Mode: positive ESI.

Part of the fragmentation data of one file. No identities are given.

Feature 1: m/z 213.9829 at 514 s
149.941=999

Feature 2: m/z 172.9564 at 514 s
172.956=999

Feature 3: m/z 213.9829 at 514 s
172.956=999
213.983=583
174.953=281

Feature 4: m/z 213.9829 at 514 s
149.941=999
131.930=406

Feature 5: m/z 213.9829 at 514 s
149.941=999
131.930=422

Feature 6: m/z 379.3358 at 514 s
379.336=999
213.983=174

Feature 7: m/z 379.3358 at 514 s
379.336=999
69.070=405

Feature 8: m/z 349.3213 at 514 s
349.321=999

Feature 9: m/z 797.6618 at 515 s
797.662=999

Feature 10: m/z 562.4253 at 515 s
562.425=999

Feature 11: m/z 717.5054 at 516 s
717.502=999
463.281=405
355.224=206
385.271=89

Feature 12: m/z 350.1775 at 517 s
327.162=999
309.151=710
332.314=426
